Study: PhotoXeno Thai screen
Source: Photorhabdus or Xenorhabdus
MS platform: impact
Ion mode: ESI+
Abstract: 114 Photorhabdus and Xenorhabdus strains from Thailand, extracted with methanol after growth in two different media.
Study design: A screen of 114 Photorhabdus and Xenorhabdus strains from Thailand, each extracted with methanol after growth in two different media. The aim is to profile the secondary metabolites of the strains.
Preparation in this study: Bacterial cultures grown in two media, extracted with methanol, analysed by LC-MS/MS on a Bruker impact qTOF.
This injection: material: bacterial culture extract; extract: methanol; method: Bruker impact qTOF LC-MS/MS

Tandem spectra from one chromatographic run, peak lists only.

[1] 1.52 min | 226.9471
96.028 8
107.070 15
108.065 10
108.985 6
109.074 9
110.097 8
113.104 8
121.074 18
123.090 15
124.047 12
125.095 6
132.004 7
136.086 6
138.054 10
139.057 16
141.147 8
146.118 5
158.964 100
165.100 8
168.089 8
179.064 10
184.117 9
212.162 4

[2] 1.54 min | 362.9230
102.127 5
118.064 4
134.025 3
146.060 5
156.079 4
158.964 100
175.034 24
188.070 6
203.055 3
226.951 28

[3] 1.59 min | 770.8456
175.034 100
176.038 12
204.061 7
249.060 4
303.101 4
308.051 5
316.970 9
327.081 17
356.108 5
395.064 6
396.072 6
426.115 4
456.321 4
465.107 4
469.013 13
470.025 11
479.121 57
480.128 16
489.082 12
508.147 6
510.051 7
511.057 7
547.117 5
575.194 4
580.170 4
585.134 5
589.180 6
618.214 4
621.054 4
624.080 4
631.170 7
640.106 6
640.258 4
641.125 20
642.138 9
754.207 5

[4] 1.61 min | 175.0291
98.060 5
98.071 5
101.002 16
102.034 5
102.044 9
103.053 14
104.047 9
105.044 10
108.063 4
111.983 5
117.064 4
118.063 16
119.073 3
120.084 4
121.008 5
128.049 8
128.059 6
129.056 7
129.071 3
130.008 3
130.064 100
131.069 14
132.041 10
134.089 4
140.053 5
143.071 3
146.062 4
156.067 3
156.095 3
157.075 16
158.060 4
158.075 5
158.098 3
160.063 3
161.073 3
163.031 4

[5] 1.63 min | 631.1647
175.034 100
176.038 6
327.079 10
479.124 16
480.128 3

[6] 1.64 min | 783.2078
175.034 100
176.038 6
327.079 13
479.124 34
480.127 6

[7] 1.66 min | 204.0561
95.059 34
97.046 18
97.967 81
98.057 23
100.021 40
101.044 19
103.054 37
105.069 18
107.049 20
115.049 37
116.060 31
117.055 21
118.063 98
119.068 28
126.091 20
128.051 29
130.063 34
130.092 17
131.049 25
131.069 33
132.077 20
136.075 19
137.070 25
141.955 33
143.071 45
144.080 33
146.059 100
146.097 24
156.085 62
158.077 27
159.043 25
170.060 40
182.982 20
189.069 26
191.082 19
202.090 49

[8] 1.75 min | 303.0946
96.043 24
102.091 27
102.928 72
103.052 16
105.069 19
106.065 25
109.048 17
113.052 32
114.037 17
114.055 28
116.048 16
120.035 16
120.939 100
123.114 19
130.935 38
130.960 57
132.102 27
134.956 89
136.061 77
137.064 44
140.999 24
152.071 21
153.051 19
158.956 16
162.088 15
171.061 40
175.034 64
176.966 55
192.960 24
193.074 17
193.097 19
195.092 60
200.077 18
202.958 23
221.072 18
260.106 22

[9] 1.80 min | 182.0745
95.060 29
96.995 20
97.028 17
97.967 48
101.001 100
103.051 32
106.065 48
107.070 40
108.043 53
109.074 22
110.059 34
115.052 53
119.048 34
120.077 27
122.060 34
123.009 17
123.090 35
125.072 22
125.972 22
126.033 20
130.065 23
130.086 18
135.067 25
136.072 34
140.001 18
143.074 22
149.070 22
149.110 19
151.062 19
151.083 17
152.030 22
155.058 22
161.109 17
163.119 24
165.068 17
180.161 18

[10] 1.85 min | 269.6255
95.048 8
96.044 4
97.967 100
98.058 5
98.968 5
103.053 7
104.023 4
104.052 12
105.032 4
111.983 9
113.964 10
116.071 6
120.081 22
121.074 4
123.983 6
128.070 74
130.050 4
133.031 7
139.038 7
140.998 20
141.999 5
144.044 4
144.064 7
147.090 4
150.058 5
152.015 20
159.010 4
159.091 4
163.085 4
165.103 5
175.034 11
177.103 10
192.068 4
211.143 4
221.091 6
257.112 5

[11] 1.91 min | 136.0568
95.048 54
96.051 11
96.942 6
105.044 13
107.955 14
110.057 17
110.109 23
111.044 10
115.875 4
121.029 100
121.054 8
136.060 18

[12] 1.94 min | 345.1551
95.059 100
96.043 3
96.062 9
102.054 3
102.929 4
103.021 5
110.060 18
116.069 3
120.939 6
122.071 8
124.086 6
128.081 3
130.961 6
138.094 3
145.095 3
146.068 3
148.086 13
156.065 4
158.065 5
170.081 20
175.034 7
176.082 36
176.966 13
177.085 3
192.961 5
193.109 7
195.122 3
202.957 3
208.109 18
218.084 51
219.088 6
220.080 3
249.137 6
345.157 9

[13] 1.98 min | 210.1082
95.059 12
98.058 11
103.053 6
105.069 12
107.047 3
114.090 6
115.054 10
117.055 5
120.080 10
121.075 15
122.082 7
123.091 8
128.062 3
129.069 15
130.065 4
131.072 3
132.080 23
133.064 25
135.090 3
136.099 37
137.104 4
138.126 5
150.091 20
151.122 100
152.126 7
154.073 7
155.060 4
165.139 4
181.096 4
193.133 14

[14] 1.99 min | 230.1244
95.059 7
98.022 3
100.038 3
108.044 5
113.067 3
115.053 5
116.071 3
117.057 4
118.064 7
121.076 6
125.070 4
126.090 7
128.047 5
130.062 5
135.091 3
136.040 7
142.065 4
155.059 32
156.066 7
156.077 8
157.076 6
169.076 7
170.080 3
181.096 4
182.026 9
182.083 3
183.092 19
184.086 11
195.091 3
210.076 6
212.118 100
213.121 21

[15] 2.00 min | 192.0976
98.059 9
103.054 4
105.067 7
107.046 4
107.060 4
108.080 6
116.049 55
117.033 5
117.053 5
118.065 3
121.078 4
123.089 3
124.113 4
132.081 4
135.046 3
144.044 100
144.067 4
145.047 8
146.061 4
148.059 3
150.089 5
154.073 14
161.107 4
162.055 33
163.058 7
163.085 14
164.107 17
165.109 5
169.135 4
176.106 3
189.072 3
190.049 3

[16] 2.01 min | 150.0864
95.056 40
102.046 30
102.913 12
103.054 100
105.041 26
106.078 25
107.036 13
107.045 13
107.058 23
109.075 24
110.093 12
111.053 11
113.070 12
114.972 10
118.063 22
121.010 31
121.077 31
122.081 17
123.055 19
124.094 9
124.969 6
128.077 20
128.952 13
129.041 10
131.058 12
132.065 13
135.030 26
135.089 18
135.927 13
136.098 10
140.049 13
141.974 13
145.065 10
148.111 12

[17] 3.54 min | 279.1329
103.020 17
103.053 5
112.074 3
115.054 6
116.015 4
120.080 3
126.092 4
127.052 4
129.069 4
130.085 18
142.040 7
144.045 6
144.102 13
155.061 5
157.076 4
178.078 3
183.149 3
190.078 6
191.086 48
192.093 79
193.095 14
197.128 5
202.078 18
203.085 33
204.093 9
205.102 18
206.103 6
206.153 3
219.081 8
220.088 100
221.092 14
221.128 5
222.095 4
231.081 5
235.112 9
262.113 4

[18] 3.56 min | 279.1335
103.019 18
103.054 5
105.033 4
112.075 7
115.053 4
120.080 3
130.086 15
142.041 6
144.044 11
144.101 11
155.060 4
175.122 3
189.072 3
190.077 7
191.085 58
192.093 96
193.098 14
197.129 3
202.077 13
203.085 29
204.092 9
205.101 12
216.106 10
219.079 7
220.088 100
221.092 13
235.112 6

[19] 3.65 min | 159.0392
95.048 11
102.045 7
103.053 100
104.056 10
105.037 4
105.041 7
116.975 6
117.999 3
118.066 5
128.062 7
130.064 7
131.049 11

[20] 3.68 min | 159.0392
95.048 3
102.046 8
103.053 100
104.055 5
105.043 14
131.048 19
143.071 4

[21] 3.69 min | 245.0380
95.048 5
95.071 4
96.079 6
98.061 10
99.043 9
103.053 9
110.059 8
111.067 13
112.072 5
112.111 19
117.054 16
118.061 4
120.080 17
121.073 4
122.060 4
122.095 5
124.075 13
130.065 7
130.085 6
135.094 5
136.039 11
136.073 5
140.106 100
141.110 8
146.060 5
152.068 4
154.050 4
154.073 10
156.102 9
160.047 4
166.992 4
182.117 8
186.111 4
198.105 7
200.128 5
226.132 6

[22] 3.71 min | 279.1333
96.080 7
103.020 74
105.034 10
112.076 7
115.052 8
120.047 7
120.080 4
126.089 6
130.085 41
132.082 5
132.101 10
135.091 5
144.046 4
144.101 41
145.104 5
146.099 7
148.042 6
155.058 5
165.068 5
168.101 6
190.079 12
191.085 61
192.093 100
193.097 19
197.129 5
202.077 21
203.085 30
204.092 17
205.100 17
216.105 17
219.080 13
220.089 92
221.092 17
233.132 8
235.112 13
262.111 14

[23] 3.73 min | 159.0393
95.048 5
103.053 100
104.056 10
105.042 13
116.976 5
131.048 16
143.073 4

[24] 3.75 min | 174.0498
97.994 3
101.002 5
101.038 6
102.044 7
103.054 11
104.048 45
105.052 5
107.048 3
115.054 7
117.056 24
117.069 9
118.065 51
119.048 4
119.066 4
128.049 100
129.047 10
130.037 7
130.064 19
131.060 14
132.044 89
133.046 10
134.957 3
143.004 4
145.075 16
146.059 35
147.062 4
148.073 3
149.069 3
155.061 4
156.043 7
157.048 4
160.087 4

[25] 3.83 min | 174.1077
100.075 4
101.014 4
101.036 6
102.045 5
103.052 16
104.048 56
105.045 7
106.998 9
113.960 5
115.054 12
116.053 9
117.006 4
117.055 23
118.064 59
119.067 7
121.075 4
128.049 88
128.106 100
129.048 8
129.067 13
129.110 19
130.046 7
130.064 21
131.008 4
131.059 12
132.043 78
132.101 91
133.046 7
133.104 9
137.060 5
143.072 4
144.043 6
145.076 10
146.059 14
156.040 5
157.065 4

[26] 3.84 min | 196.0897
96.042 20
97.008 21
97.990 30
98.059 91
100.074 75
103.053 35
104.048 24
105.068 22
106.065 55
107.009 33
107.048 61
109.075 31
115.053 22
116.002 20
116.047 37
117.056 45
120.079 45
123.006 26
123.091 20
124.110 53
133.063 29
135.091 27
137.070 33
138.093 42
145.076 21
146.072 29
150.090 39
151.085 20
152.071 20
154.072 100
155.077 22
164.108 81
168.074 21
169.133 58
181.076 23
193.133 32

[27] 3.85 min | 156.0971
95.048 8
102.046 14
103.053 100
104.056 13
105.043 25
107.048 13
110.059 3
115.053 4
116.061 4
125.046 4
128.063 5
131.049 17
143.073 6

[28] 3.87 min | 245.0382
96.043 25
96.080 13
97.037 9
97.049 7
98.059 9
104.027 9
105.068 10
110.060 21
111.042 17
112.051 14
113.058 10
115.052 11
120.080 20
121.076 10
124.076 11
124.110 9
128.069 15
128.107 8
129.054 16
130.009 7
134.095 55
136.076 9
138.091 100
139.096 9
148.019 10
149.105 7
152.107 35
154.072 14
170.118 7
180.102 74
181.104 8
182.083 7
185.108 59
198.113 21
227.087 11
227.118 11

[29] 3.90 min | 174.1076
97.063 5
101.037 6
103.055 4
104.049 18
115.073 3
117.056 11
118.064 44
128.048 50
128.106 100
129.045 6
129.108 12
130.064 10
131.060 8
132.044 35
132.101 90
133.104 5
145.076 8
146.059 11
156.045 3

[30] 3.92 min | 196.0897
95.050 7
95.058 7
97.990 18
98.058 32
104.051 6
105.069 8
107.048 17
108.081 7
109.075 6
117.056 11
118.037 14
118.064 8
119.060 12
122.095 6
123.090 10
124.111 35
130.064 6
133.062 14
135.043 9
136.045 10
136.097 7
136.111 11
137.046 8
146.071 100
147.075 17
150.094 10
151.088 6
151.123 8
152.035 6
154.071 23
155.067 9
164.107 52
169.134 8
176.109 7
193.134 9
194.075 7

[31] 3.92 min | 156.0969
95.048 5
101.038 6
102.046 5
103.053 100
104.056 12
105.046 11
110.023 3
110.096 3
113.962 5
115.053 7
116.978 6
117.054 4
130.065 4
131.048 12
131.973 6
135.045 3
143.071 5

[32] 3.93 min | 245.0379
96.044 19
96.080 9
97.010 5
97.038 5
98.058 5
99.043 6
105.069 5
108.081 5
110.058 16
110.095 8
111.043 19
111.066 5
112.050 10
112.074 7
113.059 11
120.081 5
121.075 5
122.094 5
124.074 7
126.091 4
128.069 5
129.054 10
134.096 41
138.091 100
139.094 16
140.106 30
152.107 18
153.101 7
154.074 5
167.071 5
180.102 57
181.106 6
184.077 6
185.107 24
198.112 12
227.085 15

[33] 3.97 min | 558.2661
166.055 4
168.069 9
212.059 70
213.062 6
230.070 42
231.073 3
248.081 8
272.081 5
290.092 3
297.149 10
315.160 6
343.153 3
385.164 100
386.168 19
387.169 4
403.176 43
404.179 8

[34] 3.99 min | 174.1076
104.048 11
117.057 7
117.069 3
118.065 10
128.048 21
128.106 100
129.045 3
129.108 8
132.044 23
132.101 85
133.104 11
146.060 4
150.114 3

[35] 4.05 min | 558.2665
128.106 3
156.100 3
168.069 9
174.114 4
183.033 4
212.059 50
213.066 4
230.071 24
231.077 7
248.081 6
272.080 4
281.148 3
287.097 4
290.089 3
297.148 10
298.149 4
310.133 7
311.137 5
315.157 5
343.156 6
385.166 100
386.168 14
387.170 7
388.086 3
400.131 5
403.175 33
403.214 4
404.178 6
405.176 4
485.100 3
555.290 3

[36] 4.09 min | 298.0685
95.058 23
103.053 26
104.052 17
105.068 20
107.048 21
108.079 13
109.075 13
113.060 14
114.088 13
115.053 20
116.068 15
118.063 34
120.081 45
128.068 46
130.064 43
131.061 24
135.026 46
138.066 17
144.045 20
145.075 84
149.107 20
150.114 48
157.077 19
158.061 22
164.070 28
165.103 21
172.099 13
173.071 100
175.086 15
206.077 18
210.091 16
220.086 13
224.076 17
239.119 20
255.111 17
295.162 18

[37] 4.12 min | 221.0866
103.053 43
104.055 7
105.070 7
108.043 8
117.067 9
118.065 23
119.072 21
120.080 62
124.038 9
130.065 15
132.078 9
135.026 100
135.090 9
136.029 7
137.106 11
144.045 7
144.081 7
147.092 9
148.075 6
149.107 7
160.076 13
161.041 7
164.094 11
165.103 19
166.065 12
174.056 8
175.087 77
176.091 16
177.101 7
179.107 11
191.087 14
192.068 8
192.094 8
193.097 28
203.081 17
207.101 10

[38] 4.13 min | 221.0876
95.049 4
96.043 7
103.053 34
115.054 5
117.057 9
118.065 10
119.072 18
120.080 77
121.083 6
124.039 13
128.062 9
130.064 5
132.079 8
134.955 10
135.026 100
135.091 8
136.029 6
136.077 5
137.108 13
143.072 5
144.042 7
144.081 12
147.091 9
148.074 6
149.107 6
160.075 10
161.042 7
165.102 25
175.087 66
176.091 6
177.102 16
191.086 13
192.067 10
192.095 7
193.097 31
194.100 5

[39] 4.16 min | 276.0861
98.058 18
100.038 48
104.052 23
105.069 16
110.058 39
111.043 24
115.053 20
118.064 24
120.044 19
120.079 15
122.060 98
123.063 17
127.036 15
128.069 22
129.054 24
130.064 22
133.031 24
136.075 54
138.090 24
164.072 81
165.073 19
170.063 100
171.065 17
182.081 35
184.078 20
191.084 59
192.066 17
192.093 94
197.128 18
203.086 23
209.106 19
210.076 65
212.074 95
220.088 56
228.089 16
230.086 45

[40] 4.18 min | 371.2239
97.028 32
100.021 21
101.059 16
105.032 30
120.996 16
128.106 17
131.089 19
132.067 18
133.085 91
134.027 22
136.061 50
142.086 25
146.028 23
146.083 19
148.061 15
163.030 17
164.071 22
165.105 22
167.056 16
168.072 16
176.075 18
178.087 17
193.097 19
194.135 22
196.095 100
197.127 58
199.011 20
204.128 16
205.126 25
209.108 19
211.085 16
243.084 18
259.104 22
313.116 18
331.125 46
350.102 16
